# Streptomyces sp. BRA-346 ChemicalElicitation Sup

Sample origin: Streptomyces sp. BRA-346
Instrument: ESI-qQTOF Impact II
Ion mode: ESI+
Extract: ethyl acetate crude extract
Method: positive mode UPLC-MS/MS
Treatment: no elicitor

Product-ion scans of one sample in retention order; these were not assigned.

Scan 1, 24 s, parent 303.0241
103.0059, 0.39 / 119.0009, 0.59 / 137.0112, 0.57 / 146.9960, 0.43 / 155.0220, 0.57 / 165.0064, 0.78 / 183.0168, 0.40 / 225.0094, 1.00 / 226.0111, 0.14 / 227.0065, 0.12

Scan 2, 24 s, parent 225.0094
103.0061, 0.19 / 119.0008, 0.33 / 137.0118, 0.38 / 146.9958, 0.41 / 155.0225, 0.66 / 165.0065, 1.00 / 166.0082, 0.11 / 167.0044, 0.09 / 183.0176, 0.66 / 184.0184, 0.09

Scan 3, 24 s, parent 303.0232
103.0060, 0.39 / 119.0011, 0.60 / 137.0115, 0.61 / 146.9959, 0.44 / 155.0220, 0.59 / 165.0061, 0.78 / 183.0167, 0.41 / 225.0092, 1.00 / 226.0105, 0.12 / 227.0069, 0.11

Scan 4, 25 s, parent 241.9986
84.9600, 0.15 / 153.0082, 0.23 / 162.9930, 0.36 / 163.9954, 0.13 / 164.9913, 0.09 / 190.9873, 0.07 / 200.9722, 0.13 / 218.9835, 1.00 / 219.9849, 0.25 / 220.9816, 0.19

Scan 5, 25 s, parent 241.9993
84.9591, 0.11 / 134.9995, 0.08 / 144.9836, 0.06 / 153.0091, 0.19 / 162.9933, 0.35 / 163.9948, 0.08 / 200.9727, 0.11 / 218.9835, 1.00 / 219.9857, 0.19 / 220.9823, 0.15

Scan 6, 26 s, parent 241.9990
110.9606, 0.06 / 126.9709, 0.04 / 153.0086, 0.12 / 162.9944, 0.21 / 163.9952, 0.06 / 181.0050, 0.06 / 200.9745, 0.06 / 218.9828, 1.00 / 219.9836, 0.22 / 220.9823, 0.16

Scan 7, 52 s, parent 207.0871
78.0129, 0.13 / 79.0214, 0.17 / 81.0448, 0.39 / 108.0554, 1.00 / 123.9919, 0.09 / 134.9552, 0.12 / 144.9874, 0.20 / 178.9465, 0.08 / 196.9555, 0.30 / 207.0887, 0.15

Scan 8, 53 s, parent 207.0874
78.0138, 0.27 / 79.0206, 0.13 / 81.0443, 0.34 / 108.0554, 1.00 / 134.9569, 0.08 / 144.9868, 0.24 / 152.9660, 0.14 / 154.0592, 0.12 / 196.9561, 0.34 / 207.0873, 0.09

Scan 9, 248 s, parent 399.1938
100.1117, 0.92 / 101.1133, 0.05 / 120.0432, 0.91 / 121.0493, 0.04 / 164.0711, 0.15 / 282.0777, 1.00 / 283.0837, 0.12 / 399.1928, 0.19

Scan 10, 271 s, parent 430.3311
98.0970, 0.12 / 430.3310, 1.00

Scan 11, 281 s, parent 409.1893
110.0709, 0.70 / 122.0714, 0.16 / 123.0789, 1.00 / 124.0867, 0.70 / 137.0809, 0.07 / 139.0972, 0.04 / 144.0476, 0.05 / 282.1131, 0.05 / 409.1898, 0.82

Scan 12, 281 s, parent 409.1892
110.0709, 0.65 / 122.0711, 0.12 / 123.0788, 1.00 / 124.0865, 0.70 / 137.0815, 0.06 / 144.0477, 0.05 / 221.1388, 0.05 / 253.1100, 0.04 / 282.1129, 0.07 / 409.1894, 0.97

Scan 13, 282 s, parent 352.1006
130.0650, 0.81 / 144.0432, 0.11 / 157.0797, 0.06 / 171.0905, 0.04 / 199.0861, 0.06 / 243.0575, 0.05 / 244.0562, 1.00 / 245.0574, 0.06 / 259.0149, 0.05 / 289.0296, 0.05

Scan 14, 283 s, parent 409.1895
110.0709, 0.66 / 122.0715, 0.13 / 123.0787, 1.00 / 124.0862, 0.67 / 137.0814, 0.05 / 144.0471, 0.06 / 282.1144, 0.07 / 409.1896, 0.97

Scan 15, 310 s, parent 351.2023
81.0449, 0.19 / 122.0710, 0.16 / 123.0792, 0.11 / 165.0771, 0.07 / 204.9446, 0.03 / 228.9278, 0.03 / 273.9246, 0.06 / 291.9340, 0.08 / 321.1905, 0.05 / 351.2015, 1.00

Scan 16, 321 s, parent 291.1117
191.0825, 0.05 / 217.0872, 0.12 / 218.0941, 0.06 / 228.0806, 0.03 / 246.0921, 0.03 / 256.0727, 0.04 / 257.0796, 0.03 / 263.1146, 0.03 / 274.0826, 0.09 / 291.1113, 1.00

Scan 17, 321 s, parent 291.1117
91.0543, 0.03 / 191.0849, 0.07 / 202.0785, 0.02 / 204.0805, 0.02 / 217.0881, 0.15 / 219.0991, 0.02 / 257.0852, 0.02 / 274.0869, 0.04 / 275.0910, 0.02 / 291.1117, 1.00

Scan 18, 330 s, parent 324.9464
79.0207, 0.26 / 120.0803, 0.56 / 152.9457, 0.12 / 170.9565, 0.36 / 171.9039, 0.07 / 174.1295, 0.10 / 186.9284, 0.08 / 247.1436, 1.00 / 248.1480, 0.10 / 264.9431, 0.07

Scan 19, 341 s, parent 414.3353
98.0961, 0.12 / 414.3352, 1.00

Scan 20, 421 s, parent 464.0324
116.0536, 0.10 / 134.9546, 0.29 / 150.9509, 0.09 / 152.9660, 0.25 / 262.0906, 0.13 / 280.1010, 0.12 / 322.0572, 0.19 / 386.0218, 0.21 / 404.0293, 1.00 / 405.0312, 0.13

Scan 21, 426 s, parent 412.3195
98.0954, 0.19 / 412.3195, 1.00

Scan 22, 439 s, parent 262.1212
127.0524, 0.05 / 128.0609, 0.19 / 129.0677, 0.14 / 155.0584, 0.04 / 183.0682, 0.04 / 184.0735, 0.18 / 262.1208, 1.00

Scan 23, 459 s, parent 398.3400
98.0957, 0.12 / 398.3399, 1.00

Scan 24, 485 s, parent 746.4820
95.0484, 0.12 / 113.0588, 0.20 / 172.0959, 1.00 / 173.0989, 0.10

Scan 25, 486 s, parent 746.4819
95.0483, 0.13 / 113.0589, 0.20 / 172.0958, 1.00 / 173.0990, 0.10

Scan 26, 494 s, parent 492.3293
95.0484, 0.12 / 113.0588, 0.26 / 172.0956, 1.00 / 173.0992, 0.08

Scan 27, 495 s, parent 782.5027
95.0484, 0.06 / 113.0588, 0.13 / 139.0744, 0.05 / 153.0900, 0.07 / 172.0956, 1.00 / 173.0990, 0.07 / 241.1421, 0.19 / 255.1579, 0.05

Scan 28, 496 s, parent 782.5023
95.0485, 0.06 / 109.0644, 0.04 / 113.0593, 0.13 / 139.0748, 0.05 / 153.0904, 0.06 / 172.0961, 1.00 / 173.0995, 0.07 / 241.1422, 0.24 / 255.1585, 0.05

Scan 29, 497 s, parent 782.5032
95.0483, 0.08 / 109.0639, 0.05 / 113.0588, 0.14 / 139.0744, 0.06 / 153.0900, 0.07 / 172.0959, 1.00 / 173.0991, 0.07 / 241.1418, 0.24

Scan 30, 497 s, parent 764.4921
95.0484, 0.11 / 113.0590, 0.18 / 172.0959, 1.00 / 173.0990, 0.09 / 241.1421, 0.07 / 255.1579, 0.06

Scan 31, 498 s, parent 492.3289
95.0485, 0.13 / 113.0588, 0.23 / 172.0958, 1.00 / 173.0992, 0.08

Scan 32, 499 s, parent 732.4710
95.0481, 0.08 / 113.0587, 0.10 / 150.0904, 0.33 / 172.0956, 0.42 / 240.1579, 1.00 / 241.1608, 0.14 / 560.3926, 0.14 / 561.3949, 0.05

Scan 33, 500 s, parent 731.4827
95.0483, 0.07 / 113.0588, 0.08 / 150.0905, 0.35 / 172.0958, 0.25 / 240.1582, 1.00 / 241.1615, 0.16 / 560.3925, 0.14 / 561.3961, 0.05 / 731.4824, 0.10

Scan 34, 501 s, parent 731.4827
95.0487, 0.06 / 113.0589, 0.07 / 150.0905, 0.33 / 172.0958, 0.26 / 240.1582, 1.00 / 241.1613, 0.16 / 560.3923, 0.16 / 561.3958, 0.04 / 731.4818, 0.08

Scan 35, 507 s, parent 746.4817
95.0483, 0.08 / 113.0587, 0.15 / 125.0949, 0.12 / 172.0955, 1.00 / 173.0992, 0.06

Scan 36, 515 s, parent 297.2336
83.0850, 0.17 / 128.1438, 0.35 / 130.1605, 0.06 / 144.0824, 0.15 / 168.0842, 0.05 / 174.1290, 0.29 / 215.1559, 0.81 / 216.1605, 0.09 / 297.2339, 1.00

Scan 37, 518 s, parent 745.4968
95.0485, 0.05 / 113.0586, 0.08 / 150.0902, 0.24 / 172.0956, 0.35 / 240.1578, 1.00 / 241.1611, 0.09 / 254.1729, 0.09 / 574.4058, 0.07

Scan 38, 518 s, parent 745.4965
95.0485, 0.05 / 113.0590, 0.07 / 150.0903, 0.25 / 172.0954, 0.43 / 240.1576, 1.00 / 241.1611, 0.10 / 254.1736, 0.04 / 574.4067, 0.07

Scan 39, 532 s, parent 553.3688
83.0847, 0.06 / 130.0238, 0.62 / 144.0386, 0.04 / 212.1016, 0.21 / 255.1062, 0.09 / 337.1870, 0.05 / 436.2894, 0.07 / 479.2942, 0.75 / 480.2967, 0.11 / 553.3682, 1.00

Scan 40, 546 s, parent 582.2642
97.0276, 0.07 / 132.0648, 0.07 / 152.1069, 0.05 / 167.9922, 1.00 / 240.0132, 0.13 / 546.2435, 0.08 / 564.2523, 0.06 / 582.2630, 0.24

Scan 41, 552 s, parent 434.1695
93.0565, 0.15 / 183.0876, 0.11 / 184.0987, 0.81 / 211.1222, 0.21 / 215.0627, 0.16 / 268.1917, 0.24 / 348.0594, 0.12 / 349.0681, 1.00 / 350.0753, 0.39 / 434.1700, 0.13

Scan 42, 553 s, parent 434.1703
93.0565, 0.16 / 183.0910, 0.12 / 184.0983, 0.78 / 211.1205, 0.19 / 215.0632, 0.14 / 257.0190, 0.12 / 268.1917, 0.24 / 349.0677, 1.00 / 350.0750, 0.44 / 434.1697, 0.20

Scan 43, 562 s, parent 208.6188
107.0732, 0.16 / 121.0874, 0.30 / 134.0553, 0.16 / 140.0600, 0.18 / 141.0605, 0.16 / 148.0757, 0.28 / 149.0721, 0.24 / 157.0872, 0.32 / 172.1017, 0.60 / 201.1072, 1.00

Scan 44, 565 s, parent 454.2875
130.1590, 0.05 / 229.0412, 0.10 / 270.0685, 0.05 / 279.1318, 0.04 / 298.0986, 0.03 / 312.1125, 0.22 / 313.1238, 0.07 / 340.1471, 0.10 / 354.1595, 0.25 / 454.2873, 1.00

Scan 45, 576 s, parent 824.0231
70.0642, 0.06 / 280.2616, 0.33 / 308.2565, 0.60 / 309.2592, 0.05 / 379.2932, 0.15 / 423.3197, 0.59 / 424.3234, 0.11 / 502.2960, 1.00 / 503.2998, 0.14

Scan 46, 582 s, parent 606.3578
116.0519, 0.72 / 172.1143, 1.00 / 173.1180, 0.07 / 206.1021, 0.05 / 570.3367, 0.10 / 588.3470, 0.13 / 606.3561, 0.11

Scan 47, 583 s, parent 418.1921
166.0647, 0.15 / 183.0911, 0.30 / 184.0987, 0.59 / 185.1032, 0.06 / 211.1206, 0.09 / 213.0476, 0.21 / 214.0532, 0.12 / 333.0896, 0.24 / 334.0988, 1.00 / 335.1010, 0.13

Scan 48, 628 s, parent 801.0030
252.2304, 0.28 / 266.2458, 0.23 / 280.2250, 0.47 / 294.2404, 0.36 / 351.2613, 0.13 / 395.2881, 1.00 / 396.2923, 0.14 / 409.3035, 0.84 / 410.3077, 0.13 / 801.0040, 0.24

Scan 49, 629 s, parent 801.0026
252.2308, 0.25 / 266.2458, 0.20 / 280.2257, 0.36 / 294.2409, 0.31 / 351.2621, 0.13 / 395.2885, 1.00 / 396.2922, 0.17 / 409.3044, 0.86 / 410.3069, 0.17 / 801.0037, 0.34

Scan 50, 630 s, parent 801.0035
252.2307, 0.28 / 266.2468, 0.16 / 280.2255, 0.41 / 294.2409, 0.28 / 351.2627, 0.14 / 395.2887, 1.00 / 396.2919, 0.16 / 409.3041, 0.67 / 410.3079, 0.12 / 801.0024, 0.30

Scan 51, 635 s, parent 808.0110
266.2461, 0.32 / 267.2496, 0.05 / 294.2410, 0.46 / 295.2451, 0.07 / 365.2776, 0.20 / 409.3044, 1.00 / 410.3076, 0.22 / 423.3206, 0.06 / 502.2965, 0.06 / 808.0112, 0.17

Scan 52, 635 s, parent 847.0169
70.0646, 0.07 / 266.2459, 0.44 / 294.2405, 0.93 / 295.2447, 0.11 / 365.2777, 0.26 / 409.3039, 1.00 / 410.3064, 0.16 / 808.0104, 0.26 / 808.5140, 0.17 / 809.0103, 0.09

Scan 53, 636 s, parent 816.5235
70.0644, 0.13 / 266.2462, 0.52 / 280.2620, 0.12 / 294.2406, 0.93 / 308.2532, 0.13 / 365.2782, 0.23 / 409.3042, 1.00 / 410.3064, 0.16 / 423.3215, 0.30 / 808.0095, 0.13

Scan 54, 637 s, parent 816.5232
266.2464, 0.35 / 280.2634, 0.17 / 294.2408, 0.70 / 308.2555, 0.26 / 365.2774, 0.19 / 379.2930, 0.13 / 409.3036, 1.00 / 423.3200, 0.57 / 808.0090, 0.23 / 808.5142, 0.19

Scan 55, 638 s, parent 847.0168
266.2466, 0.43 / 294.2407, 1.00 / 308.2562, 0.22 / 365.2775, 0.27 / 409.3039, 0.94 / 410.3076, 0.16 / 423.3203, 0.25 / 808.0110, 0.34 / 808.5116, 0.34 / 809.0153, 0.13

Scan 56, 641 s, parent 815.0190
280.2621, 0.29 / 308.2571, 0.43 / 309.2600, 0.05 / 379.2945, 0.13 / 409.3063, 0.06 / 423.3200, 1.00 / 424.3235, 0.17 / 808.0157, 0.04 / 808.5155, 0.05 / 815.0203, 0.13

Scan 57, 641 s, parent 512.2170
174.1265, 1.00 / 175.1298, 0.09 / 331.2149, 0.17 / 345.2299, 0.12

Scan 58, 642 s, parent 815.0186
280.2615, 0.31 / 308.2566, 0.43 / 309.2599, 0.06 / 379.2932, 0.19 / 423.3196, 1.00 / 424.3229, 0.23 / 502.2964, 0.06 / 815.0179, 0.17

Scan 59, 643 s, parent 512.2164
174.1265, 1.00 / 175.1297, 0.08 / 331.2147, 0.16 / 345.2301, 0.13

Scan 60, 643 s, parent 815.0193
280.2621, 0.31 / 308.2570, 0.44 / 309.2603, 0.08 / 379.2937, 0.20 / 423.3201, 1.00 / 424.3232, 0.26 / 502.2962, 0.07 / 806.0145, 0.05 / 806.5146, 0.05 / 815.0185, 0.19
